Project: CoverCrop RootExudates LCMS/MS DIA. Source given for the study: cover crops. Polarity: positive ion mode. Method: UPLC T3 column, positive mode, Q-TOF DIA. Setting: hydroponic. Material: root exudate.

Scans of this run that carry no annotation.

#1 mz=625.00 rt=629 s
peaks <- data.frame(moz = c(619.4323, 605.4244, 575.3988, 561.3975, 531.3849, 517.3712, 487.3605, 473.3446, 455.2411, 443.3346, 429.3185, 425.2146, 399.3079, 341.2665),
  relInt = c(191, 191, 329, 264, 276, 311, 417, 270, 473, 481, 208, 702, 384, 1000))

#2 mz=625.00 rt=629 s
peaks <- data.frame(moz = c(619.4250, 575.4080, 561.3975, 531.3851, 517.3701, 487.3596, 473.3445, 455.2408, 443.3343, 429.3174, 425.2147, 399.3078, 342.2698, 341.2661),
  relInt = c(195, 188, 190, 225, 204, 333, 173, 358, 377, 166, 357, 289, 185, 1000))

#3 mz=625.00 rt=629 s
peaks <- data.frame(moz = c(619.4266, 575.4077, 561.3975, 531.3859, 517.3710, 487.3604, 473.3447, 455.2409, 443.3346, 429.3181, 425.2149, 399.3082, 342.2702, 341.2667),
  relInt = c(180, 190, 150, 224, 157, 309, 129, 289, 333, 141, 173, 240, 179, 1000))

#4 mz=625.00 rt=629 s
peaks <- data.frame(moz = c(619.4284, 605.4222, 575.4094, 561.3964, 531.3856, 531.2586, 517.3708, 487.3607, 455.2408, 443.3343, 429.3182, 399.3080, 342.2704, 341.2664),
  relInt = c(161, 110, 168, 123, 204, 110, 122, 284, 248, 311, 137, 221, 183, 1000))

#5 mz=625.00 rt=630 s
peaks <- data.frame(moz = c(619.4318, 605.4237, 575.4111, 561.3973, 531.3861, 531.2571, 487.3606, 455.2404, 443.3344, 429.3184, 399.3079, 385.2927, 342.2706, 341.2666),
  relInt = c(160, 110, 187, 126, 243, 141, 310, 215, 348, 151, 224, 190, 183, 1000))

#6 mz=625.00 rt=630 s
peaks <- data.frame(moz = c(619.4362, 575.4125, 561.3970, 531.3863, 531.2583, 517.3712, 487.3607, 455.2407, 443.3345, 429.3188, 399.3086, 385.2926, 342.2701, 341.2667),
  relInt = c(202, 250, 123, 308, 212, 113, 381, 214, 422, 202, 262, 426, 176, 1000))

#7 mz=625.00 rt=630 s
peaks <- data.frame(moz = c(619.4372, 575.4126, 531.3859, 531.2579, 487.3608, 455.2406, 443.3345, 429.3188, 399.3080, 386.2963, 385.2928, 342.2701, 341.2664, 133.0867),
  relInt = c(284, 346, 389, 323, 496, 215, 558, 274, 322, 208, 1000, 168, 917, 163))

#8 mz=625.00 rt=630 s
peaks <- data.frame(moz = c(619.4376, 575.4129, 531.3864, 531.2578, 487.3608, 455.2409, 443.3345, 429.3187, 399.3085, 386.2968, 385.2928, 376.3190, 341.2668, 133.0868),
  relInt = c(167, 213, 247, 225, 310, 105, 356, 201, 186, 209, 1000, 133, 378, 98))

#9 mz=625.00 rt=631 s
peaks <- data.frame(moz = c(619.4374, 575.4127, 531.3856, 531.2575, 487.3604, 443.3344, 429.3183, 399.3088, 386.2960, 385.2925, 376.3181, 355.2827, 341.2663, 133.0867),
  relInt = c(123, 144, 160, 165, 211, 233, 169, 117, 210, 1000, 104, 60, 142, 67))

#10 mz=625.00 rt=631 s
peaks <- data.frame(moz = c(619.4385, 575.4123, 531.3865, 531.2576, 487.3606, 443.3344, 429.3189, 399.3086, 386.2962, 385.2926, 376.3191, 355.2820, 341.2662, 133.0869),
  relInt = c(92, 104, 118, 123, 157, 161, 178, 79, 203, 1000, 82, 46, 52, 49))

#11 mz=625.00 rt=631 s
peaks <- data.frame(moz = c(619.4389, 575.4131, 531.3857, 531.2578, 487.3604, 443.3341, 430.3234, 429.3189, 399.3085, 386.2963, 385.2927, 376.3189),
  relInt = c(78, 90, 99, 108, 130, 127, 49, 218, 63, 207, 1000, 70))

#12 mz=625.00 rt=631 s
peaks <- data.frame(moz = c(619.4385, 575.4127, 531.3864, 531.2579, 487.3603, 443.3343, 430.3228, 429.3188, 399.3085, 386.2961, 385.2926, 376.3192),
  relInt = c(71, 86, 100, 105, 122, 106, 73, 334, 59, 211, 1000, 55))

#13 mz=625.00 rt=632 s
peaks <- data.frame(moz = c(619.4384, 575.4130, 531.3857, 531.2577, 487.3610, 473.3448, 443.3340, 430.3223, 429.3188, 399.3085, 386.2961, 385.2926, 376.3190),
  relInt = c(73, 87, 100, 105, 122, 45, 101, 118, 539, 58, 213, 1000, 46))

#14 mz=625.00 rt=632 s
peaks <- data.frame(moz = c(619.4388, 575.4130, 531.3860, 531.2581, 487.3605, 473.3448, 443.3345, 430.3223, 429.3188, 399.3083, 386.2961, 385.2926, 355.2826, 133.0866),
  relInt = c(88, 106, 120, 120, 137, 99, 108, 212, 935, 68, 205, 1000, 44, 46))

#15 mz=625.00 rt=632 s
peaks <- data.frame(moz = c(619.4382, 575.4121, 531.3856, 531.2577, 487.3601, 473.3445, 443.3340, 430.3221, 429.3186, 399.3083, 386.2960, 385.2924),
  relInt = c(66, 79, 91, 90, 95, 136, 83, 227, 1000, 53, 120, 597))

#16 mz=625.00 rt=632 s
peaks <- data.frame(moz = c(619.4393, 575.4135, 531.3862, 531.2585, 487.3607, 474.3489, 473.3451, 443.3347, 430.3223, 429.3192, 399.3087, 386.2961, 385.2929),
  relInt = c(59, 68, 73, 77, 75, 48, 201, 67, 233, 1000, 41, 64, 327))

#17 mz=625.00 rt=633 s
peaks <- data.frame(moz = c(619.4390, 575.4131, 531.3858, 531.2584, 517.3710, 487.3604, 474.3488, 473.3451, 443.3345, 430.3228, 429.3190, 399.3086, 386.2965, 385.2927),
  relInt = c(62, 67, 71, 74, 53, 69, 84, 342, 67, 186, 1000, 41, 41, 202))

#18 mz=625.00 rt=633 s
peaks <- data.frame(moz = c(619.4385, 575.4127, 531.3861, 531.2578, 517.3708, 487.3604, 474.3485, 473.3448, 443.3340, 430.3228, 429.3188, 385.2921),
  relInt = c(52, 57, 59, 59, 86, 57, 115, 470, 58, 184, 1000, 92))

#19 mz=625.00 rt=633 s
peaks <- data.frame(moz = c(619.4389, 575.4134, 531.3865, 531.2581, 517.3714, 487.3605, 474.3488, 473.3452, 443.3343, 430.3226, 429.3192, 399.3087, 385.2929, 133.0865),
  relInt = c(58, 60, 59, 61, 170, 62, 176, 728, 62, 237, 1000, 43, 52, 48))

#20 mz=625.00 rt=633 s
peaks <- data.frame(moz = c(619.4385, 575.4130, 561.3972, 531.3861, 531.2580, 518.3744, 517.3708, 487.3602, 474.3484, 473.3448, 443.3341, 430.3219, 429.3186, 133.0862),
  relInt = c(59, 63, 82, 62, 61, 80, 311, 66, 251, 1000, 66, 208, 923, 56))

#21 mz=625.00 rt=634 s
peaks <- data.frame(moz = c(619.4388, 575.4127, 561.3972, 531.3862, 531.2578, 518.3749, 517.3712, 487.3603, 474.3507, 473.3449, 443.3340, 430.3222, 429.3188, 133.0862),
  relInt = c(58, 60, 153, 60, 50, 128, 493, 65, 191, 1000, 68, 150, 671, 66))

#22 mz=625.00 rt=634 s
peaks <- data.frame(moz = c(605.4233, 575.4130, 562.4005, 561.3973, 531.3858, 518.3751, 517.3710, 487.3610, 474.3507, 473.3445, 443.3346, 430.3223, 429.3186, 133.0865),
  relInt = c(79, 49, 64, 227, 53, 162, 603, 58, 196, 1000, 60, 85, 375, 69))

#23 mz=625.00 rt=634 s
peaks <- data.frame(moz = c(605.4238, 575.4128, 562.4010, 561.3974, 531.3864, 518.3749, 517.3713, 487.3605, 474.3487, 473.3452, 443.3345, 429.3188, 133.0862, 89.0598),
  relInt = c(153, 51, 110, 381, 53, 213, 812, 59, 250, 1000, 66, 229, 82, 52))

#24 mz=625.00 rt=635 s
peaks <- data.frame(moz = c(606.4270, 605.4235, 562.4002, 561.3972, 533.3453, 518.3747, 517.3712, 487.3603, 474.3482, 473.3448, 443.3343, 429.3188, 133.0863, 89.0599),
  relInt = c(84, 267, 168, 588, 57, 264, 1000, 65, 216, 880, 69, 134, 102, 62))

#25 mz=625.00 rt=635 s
peaks <- data.frame(moz = c(606.4269, 605.4235, 577.3712, 562.4006, 561.3972, 518.3746, 517.3713, 487.3603, 474.3486, 473.3450, 443.3346, 429.3188, 133.0863, 89.0599),
  relInt = c(122, 403, 60, 214, 749, 263, 1000, 65, 148, 625, 68, 69, 112, 66))

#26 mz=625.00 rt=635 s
peaks <- data.frame(moz = c(606.4270, 605.4232, 577.3712, 562.4003, 561.3972, 518.3748, 517.3711, 487.3608, 474.3485, 473.3448, 443.3345, 177.1123, 133.0862, 89.0599),
  relInt = c(185, 582, 72, 272, 939, 262, 1000, 77, 102, 431, 71, 64, 134, 80))

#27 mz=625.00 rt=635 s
peaks <- data.frame(moz = c(621.3987, 606.4270, 605.4233, 577.3715, 562.4005, 561.3972, 518.3748, 517.3713, 487.3598, 473.3451, 443.3340, 177.1123, 133.0863, 89.0598),
  relInt = c(70, 229, 741, 78, 285, 1000, 211, 825, 73, 246, 72, 72, 148, 82))

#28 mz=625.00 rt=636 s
peaks <- data.frame(moz = c(621.3976, 606.4271, 605.4234, 577.3719, 562.4004, 561.3972, 518.3748, 517.3709, 487.3605, 473.3452, 443.3339, 177.1126, 133.0864, 89.0599),
  relInt = c(82, 278, 906, 85, 290, 1000, 160, 636, 81, 143, 76, 83, 166, 89))

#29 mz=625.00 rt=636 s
peaks <- data.frame(moz = c(621.3982, 606.4268, 605.4232, 562.4003, 561.3973, 531.3860, 518.3743, 517.3710, 487.3604, 473.3455, 443.3342, 177.1124, 133.0861, 89.0600),
  relInt = c(95, 308, 1000, 270, 939, 85, 116, 450, 96, 81, 85, 91, 184, 102))

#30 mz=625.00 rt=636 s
peaks <- data.frame(moz = c(621.3981, 619.4384, 606.4269, 605.4233, 575.4130, 562.4002, 561.3971, 531.3860, 517.3707, 487.3599, 443.3338, 177.1123, 133.0862, 89.0598),
  relInt = c(94, 75, 308, 1000, 91, 215, 781, 96, 289, 105, 98, 95, 196, 105))

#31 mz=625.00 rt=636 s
peaks <- data.frame(moz = c(621.3983, 619.4385, 606.4271, 605.4233, 575.4124, 562.4005, 561.3970, 531.3864, 517.3707, 487.3605, 443.3340, 177.1123, 133.0862, 89.0599),
  relInt = c(97, 104, 304, 1000, 118, 175, 630, 128, 185, 139, 132, 115, 217, 117))

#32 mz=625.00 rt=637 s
peaks <- data.frame(moz = c(621.3986, 619.4387, 606.4270, 605.4232, 575.4126, 562.4006, 561.3972, 531.3864, 517.3708, 487.3603, 443.3342, 177.1118, 133.0865, 89.0599),
  relInt = c(99, 164, 302, 1000, 176, 147, 518, 186, 136, 194, 191, 145, 281, 141))

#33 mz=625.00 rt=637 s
peaks <- data.frame(moz = c(619.4379, 606.4266, 605.4233, 575.4127, 561.3966, 531.3857, 517.2898, 487.3601, 468.2971, 443.3335, 399.3080, 177.1125, 133.0866, 89.0602),
  relInt = c(263, 292, 1000, 301, 436, 297, 216, 325, 157, 296, 144, 185, 353, 171))

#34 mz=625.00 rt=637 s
peaks <- data.frame(moz = c(619.4390, 606.4264, 605.4233, 575.4127, 561.3973, 531.3862, 517.2900, 487.3601, 468.2975, 443.3341, 399.3087, 177.1125, 133.0866, 89.0600),
  relInt = c(533, 280, 1000, 561, 406, 588, 486, 620, 241, 557, 246, 260, 533, 269))

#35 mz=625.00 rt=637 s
peaks <- data.frame(moz = c(619.4382, 605.4225, 575.4117, 575.2830, 561.3965, 531.3863, 517.2897, 487.3602, 468.2972, 443.3337, 399.3079, 177.1120, 133.0867, 89.0596),
  relInt = c(793, 728, 859, 266, 287, 869, 745, 1000, 245, 775, 344, 256, 552, 261))

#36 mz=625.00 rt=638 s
peaks <- data.frame(moz = c(619.4383, 609.3968, 605.4236, 576.4156, 575.4122, 575.2838, 531.3862, 517.2904, 487.3600, 443.3339, 399.3084, 279.0944, 201.0470, 133.0873),
  relInt = c(814, 241, 311, 223, 858, 375, 914, 727, 1000, 727, 364, 234, 237, 415))

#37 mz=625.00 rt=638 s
peaks <- data.frame(moz = c(620.4421, 619.4379, 609.3953, 576.4160, 575.4118, 575.2842, 531.3856, 517.2898, 487.3598, 443.3333, 399.3080, 279.0931, 201.0469, 133.0866),
  relInt = c(231, 831, 232, 240, 917, 518, 975, 645, 1000, 708, 365, 241, 254, 377))

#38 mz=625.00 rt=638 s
peaks <- data.frame(moz = c(620.4430, 619.4382, 576.4144, 575.4122, 575.2833, 533.3453, 531.3857, 517.2905, 487.3595, 443.3337, 399.3072, 279.0935, 201.0471, 133.0862),
  relInt = c(247, 876, 245, 992, 605, 290, 1000, 430, 958, 707, 367, 246, 269, 335))

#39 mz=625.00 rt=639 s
peaks <- data.frame(moz = c(619.4385, 575.4131, 575.2840, 533.3479, 531.3860, 517.2899, 511.3344, 487.3602, 473.3450, 443.3342, 399.3087, 279.0941, 201.0472, 133.0864),
  relInt = c(843, 1000, 810, 285, 990, 288, 279, 965, 263, 692, 373, 262, 290, 303))

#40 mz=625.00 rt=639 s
peaks <- data.frame(moz = c(619.4374, 576.4167, 575.4109, 575.2832, 555.3583, 533.3464, 531.3856, 511.3344, 487.3589, 473.3423, 443.3336, 399.3074, 201.0472, 133.0864),
  relInt = c(916, 272, 959, 1000, 268, 351, 913, 334, 831, 339, 651, 351, 290, 291))

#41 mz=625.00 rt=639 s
peaks <- data.frame(moz = c(619.4388, 575.4126, 575.2839, 555.3601, 533.3478, 531.3861, 511.3352, 487.3597, 473.3445, 443.3344, 399.3084, 279.0946, 201.0469, 133.0870),
  relInt = c(749, 740, 1000, 234, 305, 691, 290, 640, 314, 584, 270, 260, 220, 234))

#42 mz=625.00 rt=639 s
peaks <- data.frame(moz = c(619.4379, 576.2863, 575.4109, 575.2834, 555.3597, 533.3480, 531.3861, 511.3325, 487.3590, 473.3436, 443.3340, 399.3080, 279.0943, 201.0460),
  relInt = c(567, 224, 588, 1000, 199, 244, 542, 257, 461, 299, 453, 201, 237, 205))

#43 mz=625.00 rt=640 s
peaks <- data.frame(moz = c(619.4386, 576.2880, 575.4122, 575.2841, 555.3601, 533.3484, 531.3864, 511.3337, 487.3594, 473.3449, 443.3349, 399.3080, 355.2814, 279.0942),
  relInt = c(407, 224, 415, 1000, 160, 220, 384, 213, 368, 277, 330, 149, 149, 144))

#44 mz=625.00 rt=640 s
peaks <- data.frame(moz = c(619.4391, 576.2873, 575.4114, 575.2836, 555.3588, 533.3475, 531.3857, 511.3340, 487.3600, 473.3433, 443.3336, 355.2815, 279.0941, 201.0468),
  relInt = c(334, 240, 333, 1000, 151, 190, 274, 195, 317, 280, 272, 155, 139, 131))

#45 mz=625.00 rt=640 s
peaks <- data.frame(moz = c(619.4387, 576.2866, 575.4120, 575.2838, 555.3604, 533.3470, 531.3866, 511.3348, 487.3602, 473.3449, 443.3333, 355.2827, 279.0936, 201.0465),
  relInt = c(282, 231, 284, 1000, 144, 188, 247, 208, 279, 291, 206, 177, 140, 137))

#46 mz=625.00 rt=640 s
peaks <- data.frame(moz = c(619.4377, 576.2866, 575.4104, 575.2833, 555.3597, 533.3467, 531.3857, 511.3336, 487.3588, 473.3435, 466.2222, 443.3333, 355.2820, 279.0934),
  relInt = c(244, 256, 247, 1000, 134, 196, 220, 198, 234, 286, 121, 185, 205, 128))

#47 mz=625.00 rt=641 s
peaks <- data.frame(moz = c(619.4384, 576.2878, 575.4110, 575.2833, 555.3594, 533.3477, 531.3857, 511.3326, 487.3592, 473.3439, 443.3338, 441.2642, 355.2818, 201.0464),
  relInt = c(192, 253, 197, 1000, 133, 178, 190, 191, 206, 251, 145, 128, 222, 117))

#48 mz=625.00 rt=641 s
peaks <- data.frame(moz = c(619.4379, 576.2866, 575.4103, 575.2833, 555.3595, 533.3462, 531.3855, 511.3338, 487.3581, 473.3435, 443.3343, 441.2645, 355.2815, 201.0471),
  relInt = c(171, 229, 189, 1000, 113, 158, 178, 187, 173, 241, 120, 187, 245, 121))

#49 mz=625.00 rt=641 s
peaks <- data.frame(moz = c(619.4392, 576.2881, 575.4114, 575.2838, 533.3478, 531.3862, 511.3347, 489.3214, 487.3590, 473.3445, 441.2649, 355.2822, 279.0943, 201.0470),
  relInt = c(168, 239, 176, 1000, 154, 162, 172, 113, 149, 256, 229, 269, 139, 118))

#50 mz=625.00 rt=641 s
peaks <- data.frame(moz = c(619.4387, 576.2871, 575.4103, 575.2834, 533.3473, 531.3857, 511.3337, 489.3224, 487.3596, 473.3438, 441.2643, 399.3089, 355.2822, 201.0468),
  relInt = c(142, 226, 148, 1000, 124, 129, 152, 132, 120, 232, 227, 107, 289, 107))

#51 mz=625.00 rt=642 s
peaks <- data.frame(moz = c(619.4404, 576.2871, 575.4115, 575.2839, 533.3461, 531.3862, 511.3338, 489.3218, 487.3594, 473.3454, 441.2646, 399.3087, 355.2820, 201.0464),
  relInt = c(139, 241, 140, 1000, 119, 112, 163, 149, 111, 251, 220, 119, 279, 102))

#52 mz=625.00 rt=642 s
peaks <- data.frame(moz = c(619.4384, 576.2870, 575.4113, 575.2834, 533.3492, 511.3345, 489.3217, 473.3441, 467.3072, 441.2661, 399.3086, 355.2821, 279.0945, 201.0470),
  relInt = c(120, 246, 122, 1000, 124, 162, 150, 269, 122, 181, 144, 323, 130, 122))

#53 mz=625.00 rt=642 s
peaks <- data.frame(moz = c(619.4389, 576.2867, 575.4112, 575.2839, 533.3473, 511.3345, 489.3211, 473.3438, 467.3088, 443.3356, 441.2649, 399.3082, 355.2823, 279.0944),
  relInt = c(95, 237, 104, 1000, 106, 147, 172, 237, 125, 104, 111, 156, 288, 98))

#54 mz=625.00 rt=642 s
peaks <- data.frame(moz = c(591.2584, 576.2871, 575.4099, 575.2838, 511.3357, 489.3212, 473.3434, 467.3075, 443.3340, 399.3082, 374.3029, 355.2823, 279.0941, 98.9616),
  relInt = c(98, 246, 97, 1000, 126, 173, 257, 159, 100, 180, 96, 271, 94, 94))

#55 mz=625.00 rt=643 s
peaks <- data.frame(moz = c(591.2577, 576.2874, 575.2837, 533.3479, 511.3339, 489.3202, 473.3430, 467.3074, 443.3339, 399.3079, 374.3030, 355.2821, 279.0930, 201.0469),
  relInt = c(97, 243, 1000, 81, 113, 174, 249, 180, 118, 199, 123, 286, 115, 124))

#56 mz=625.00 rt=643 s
peaks <- data.frame(moz = c(576.2865, 575.2834, 511.3332, 489.3204, 487.3589, 473.3424, 467.3075, 443.3334, 399.3080, 385.1784, 374.3027, 355.2817, 279.0941, 201.0466),
  relInt = c(243, 1000, 123, 217, 100, 280, 239, 135, 258, 96, 172, 316, 123, 122))

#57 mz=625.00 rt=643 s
peaks <- data.frame(moz = c(576.2871, 575.2840, 511.3327, 489.3214, 487.3589, 473.3430, 467.8085, 467.3079, 443.3342, 399.3082, 374.3028, 355.2824, 279.0938, 201.0465),
  relInt = c(246, 1000, 124, 248, 126, 271, 128, 296, 170, 282, 167, 331, 145, 123))

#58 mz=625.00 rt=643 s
peaks <- data.frame(moz = c(576.2875, 575.2836, 511.3331, 489.3217, 487.3593, 473.3431, 467.8094, 467.3083, 443.3345, 399.3087, 374.3032, 355.2824, 279.0935, 201.0475),
  relInt = c(232, 1000, 113, 284, 130, 247, 151, 358, 202, 306, 178, 337, 121, 132))

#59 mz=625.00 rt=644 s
peaks <- data.frame(moz = c(576.2869, 575.2833, 489.3207, 487.3590, 473.3427, 467.8084, 467.3078, 443.3337, 399.3079, 385.1787, 374.3033, 355.2821, 279.0937, 201.0469),
  relInt = c(237, 1000, 340, 169, 280, 212, 453, 260, 372, 137, 215, 388, 163, 155))

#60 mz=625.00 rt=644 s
peaks <- data.frame(moz = c(576.2872, 575.2834, 489.3200, 487.3599, 473.3417, 467.8104, 467.3078, 443.3338, 399.3081, 374.3031, 355.2820, 279.0931, 201.0462, 98.9618),
  relInt = c(215, 1000, 431, 221, 277, 301, 618, 332, 426, 285, 401, 170, 177, 156))

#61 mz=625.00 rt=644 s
peaks <- data.frame(moz = c(576.2868, 575.2839, 489.3204, 487.3593, 473.3432, 467.8104, 467.3080, 443.3344, 399.3086, 385.1787, 374.3025, 355.2822, 279.0941, 201.0473),
  relInt = c(211, 1000, 609, 283, 279, 425, 843, 452, 499, 202, 448, 448, 231, 252))

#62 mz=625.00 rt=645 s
peaks <- data.frame(moz = c(575.2838, 531.3862, 489.3203, 487.3603, 473.3425, 467.8098, 467.3079, 443.3333, 399.3077, 385.1781, 374.3025, 355.2810, 279.0940, 201.0465),
  relInt = c(778, 207, 656, 344, 249, 462, 1000, 457, 504, 217, 625, 376, 233, 254))

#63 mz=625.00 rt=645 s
peaks <- data.frame(moz = c(619.3104, 575.2826, 531.3857, 489.3195, 487.3597, 467.8092, 467.3069, 443.3336, 399.3073, 385.1784, 374.3030, 355.2812, 279.0930, 201.0461),
  relInt = c(268, 625, 228, 652, 355, 487, 1000, 481, 471, 238, 865, 314, 233, 249))

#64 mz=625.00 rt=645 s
peaks <- data.frame(moz = c(619.3106, 575.2839, 531.3860, 489.3210, 487.3595, 467.8101, 467.3078, 443.3341, 399.3088, 385.1787, 374.3027, 355.2821, 279.0942, 201.0475),
  relInt = c(260, 365, 265, 540, 322, 496, 1000, 394, 387, 235, 798, 222, 219, 228))

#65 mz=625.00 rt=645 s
peaks <- data.frame(moz = c(619.3089, 575.4109, 575.2833, 531.3859, 489.3206, 487.3599, 467.8095, 467.3074, 443.3334, 399.3070, 385.1783, 374.3024, 279.0934, 201.0462),
  relInt = c(356, 197, 264, 236, 454, 299, 503, 1000, 343, 344, 236, 784, 187, 202))

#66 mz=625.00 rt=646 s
peaks <- data.frame(moz = c(619.3103, 575.4119, 575.2827, 531.3845, 489.3196, 487.3587, 467.8095, 467.3076, 443.3338, 399.3078, 385.1788, 374.3029, 279.0936, 201.0463),
  relInt = c(426, 211, 185, 232, 369, 276, 457, 1000, 325, 314, 272, 754, 190, 182))

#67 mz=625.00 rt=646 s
peaks <- data.frame(moz = c(619.3095, 575.4119, 531.3872, 519.3049, 489.3202, 487.3600, 467.8099, 467.3077, 443.3344, 399.3084, 385.1785, 374.3026, 279.0930, 201.0465),
  relInt = c(584, 220, 223, 200, 272, 272, 465, 1000, 304, 268, 290, 702, 203, 189))

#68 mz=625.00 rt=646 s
peaks <- data.frame(moz = c(619.4367, 619.3096, 575.4118, 531.3868, 519.3054, 489.3206, 487.3597, 467.8095, 467.3076, 443.3327, 399.3088, 385.1786, 374.3028, 201.0473),
  relInt = c(188, 779, 208, 249, 275, 247, 279, 480, 1000, 275, 226, 361, 657, 192))

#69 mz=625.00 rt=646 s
peaks <- data.frame(moz = c(620.3134, 619.3098, 575.4120, 531.3862, 519.3055, 487.3588, 467.8098, 467.3075, 457.3203, 443.3333, 399.3081, 385.1776, 374.3030, 201.0467),
  relInt = c(252, 979, 195, 231, 363, 240, 483, 1000, 224, 268, 192, 417, 608, 194))

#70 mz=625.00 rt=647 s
peaks <- data.frame(moz = c(620.3140, 619.3098, 575.4117, 531.3860, 519.3065, 517.3699, 487.3601, 473.3288, 467.8094, 467.3078, 457.3185, 443.3335, 385.1782, 374.3032),
  relInt = c(272, 1000, 164, 153, 322, 161, 187, 152, 363, 771, 154, 185, 385, 382))

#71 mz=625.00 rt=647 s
peaks <- data.frame(moz = c(620.3130, 619.4367, 619.3093, 531.3859, 519.3065, 517.3698, 487.3589, 473.3273, 467.8089, 467.3076, 457.3202, 443.3343, 385.1780, 374.3025),
  relInt = c(267, 122, 1000, 131, 235, 159, 129, 156, 304, 644, 124, 144, 397, 231))

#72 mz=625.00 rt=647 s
peaks <- data.frame(moz = c(620.3131, 619.4365, 619.3093, 531.3852, 519.3055, 517.3701, 487.3595, 473.3273, 467.8095, 467.3073, 443.3331, 385.1781, 374.3029, 201.0466),
  relInt = c(263, 94, 1000, 101, 179, 166, 113, 148, 260, 516, 105, 388, 126, 104))

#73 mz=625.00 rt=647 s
peaks <- data.frame(moz = c(621.3117, 620.3128, 619.4374, 619.3093, 575.4122, 519.3075, 517.3701, 473.3265, 467.8096, 467.3077, 443.3342, 385.1779, 279.0939, 201.0467),
  relInt = c(90, 262, 85, 1000, 80, 102, 157, 127, 208, 453, 79, 377, 93, 97))

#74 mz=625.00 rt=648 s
peaks <- data.frame(moz = c(621.3123, 620.3130, 619.4367, 619.3092, 531.3864, 517.3698, 487.3599, 473.3272, 467.8098, 467.3079, 386.1815, 385.1780, 279.0940, 201.0470),
  relInt = c(92, 267, 68, 1000, 66, 168, 70, 103, 188, 399, 73, 404, 69, 67))

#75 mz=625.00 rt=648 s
peaks <- data.frame(moz = c(621.3126, 620.3147, 619.4375, 619.3104, 531.3874, 517.3713, 473.3290, 467.8099, 467.3078, 386.1816, 385.1788, 279.0945, 256.2640, 201.0469),
  relInt = c(87, 258, 59, 1000, 61, 156, 78, 175, 343, 76, 420, 71, 69, 72))

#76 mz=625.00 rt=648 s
peaks <- data.frame(moz = c(621.3113, 620.3137, 619.4376, 619.3096, 531.3880, 517.3708, 467.8099, 467.3080, 438.1625, 386.1827, 385.1786, 279.0944, 256.2638, 201.0466),
  relInt = c(87, 261, 61, 1000, 53, 173, 151, 320, 66, 84, 452, 57, 166, 65))

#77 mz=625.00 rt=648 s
peaks <- data.frame(moz = c(621.3107, 620.3137, 619.3099, 517.3713, 467.8099, 467.3079, 438.1614, 386.1820, 385.1788, 353.1732, 279.0944, 257.2671, 256.2643, 201.0471),
  relInt = c(88, 263, 1000, 167, 151, 319, 71, 90, 509, 80, 72, 58, 382, 76))

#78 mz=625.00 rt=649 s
peaks <- data.frame(moz = c(621.3115, 620.3139, 619.3098, 517.3705, 467.8106, 467.3081, 438.1619, 386.1820, 385.1785, 353.1733, 279.0935, 257.2672, 256.2639, 201.0465),
  relInt = c(96, 272, 1000, 177, 136, 314, 77, 91, 508, 110, 65, 122, 695, 67))

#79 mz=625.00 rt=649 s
peaks <- data.frame(moz = c(621.3129, 620.3135, 619.3099, 517.3708, 467.8102, 467.3082, 438.1610, 386.1818, 385.1787, 353.1728, 279.0940, 257.2673, 256.2638, 201.0468),
  relInt = c(88, 260, 936, 168, 122, 272, 75, 96, 521, 134, 64, 183, 1000, 62))

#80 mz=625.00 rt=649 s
peaks <- data.frame(moz = c(621.3122, 620.3138, 619.3096, 517.3701, 467.8091, 467.3077, 438.1605, 386.1818, 385.1783, 368.4250, 353.1723, 257.2671, 256.2636, 201.0471),
  relInt = c(59, 175, 638, 109, 79, 169, 54, 65, 377, 109, 120, 174, 1000, 56))

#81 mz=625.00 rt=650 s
peaks <- data.frame(moz = c(621.3114, 620.3129, 619.3098, 517.3707, 467.8103, 467.3076, 438.1609, 386.1818, 385.1784, 369.4284, 368.4250, 353.1726, 257.2671, 256.2638),
  relInt = c(47, 146, 559, 102, 68, 142, 47, 64, 315, 71, 308, 112, 178, 1000))

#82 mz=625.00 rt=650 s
peaks <- data.frame(moz = c(621.3129, 620.3137, 619.3102, 517.3705, 467.8109, 467.3087, 438.1612, 386.1824, 385.1784, 369.4288, 368.4253, 353.1730, 257.2675, 256.2641),
  relInt = c(47, 138, 515, 94, 58, 128, 46, 62, 303, 184, 700, 100, 178, 1000))

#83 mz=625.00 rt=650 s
peaks <- data.frame(moz = c(620.3129, 619.3096, 517.3707, 467.8100, 467.3079, 386.1811, 385.1786, 369.4288, 368.4252, 353.1724, 257.2673, 256.2639, 105.0704),
  relInt = c(94, 371, 68, 41, 83, 43, 241, 256, 1000, 61, 115, 673, 41))

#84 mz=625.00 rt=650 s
peaks <- data.frame(moz = c(620.3136, 619.3097, 517.3708, 467.3076, 385.1784, 369.4287, 368.4251, 257.2670, 256.2639),
  relInt = c(65, 251, 46, 58, 166, 264, 1000, 63, 372))

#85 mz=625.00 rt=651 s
peaks <- data.frame(moz = c(620.3132, 619.3102, 467.3078, 385.1784, 369.4290, 368.4253, 256.2641, 105.0701),
  relInt = c(48, 190, 42, 132, 271, 1000, 210, 40))

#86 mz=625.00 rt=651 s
peaks <- data.frame(moz = c(620.3135, 619.3100, 385.1782, 369.4287, 368.4252, 355.2819, 256.2638, 105.0700),
  relInt = c(42, 161, 126, 264, 1000, 40, 114, 48))

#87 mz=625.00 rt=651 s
peaks <- data.frame(moz = c(622.3378, 619.3098, 385.1784, 369.4283, 368.4252, 355.2818, 256.2637, 105.0701),
  relInt = c(43, 148, 130, 261, 1000, 53, 64, 62))

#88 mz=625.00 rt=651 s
peaks <- data.frame(moz = c(622.8408, 622.3388, 619.3099, 600.3260, 385.1787, 369.4288, 368.4251, 355.2820, 105.0703),
  relInt = c(50, 73, 134, 41, 144, 257, 1000, 70, 86))

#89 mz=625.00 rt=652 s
peaks <- data.frame(moz = c(622.8413, 622.3387, 619.3098, 600.8280, 600.3265, 467.3077, 399.3083, 385.1786, 369.4286, 368.4252, 355.2817, 105.0702),
  relInt = c(81, 108, 125, 51, 75, 40, 46, 166, 262, 1000, 90, 115))

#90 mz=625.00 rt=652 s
peaks <- data.frame(moz = c(622.8406, 622.3392, 619.3099, 600.8279, 600.3261, 578.8145, 578.3136, 467.3081, 399.3074, 385.1783, 369.4286, 368.4249, 355.2819, 105.0701),
  relInt = c(110, 163, 110, 82, 122, 43, 70, 46, 81, 198, 262, 1000, 121, 161))

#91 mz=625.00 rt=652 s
peaks <- data.frame(moz = c(623.3436, 622.8413, 622.3385, 619.3107, 600.8281, 600.3266, 578.8151, 578.3132, 399.3080, 385.1786, 369.4289, 368.4254, 355.2821, 105.0703),
  relInt = c(60, 141, 194, 96, 120, 181, 80, 118, 142, 225, 263, 1000, 139, 212))
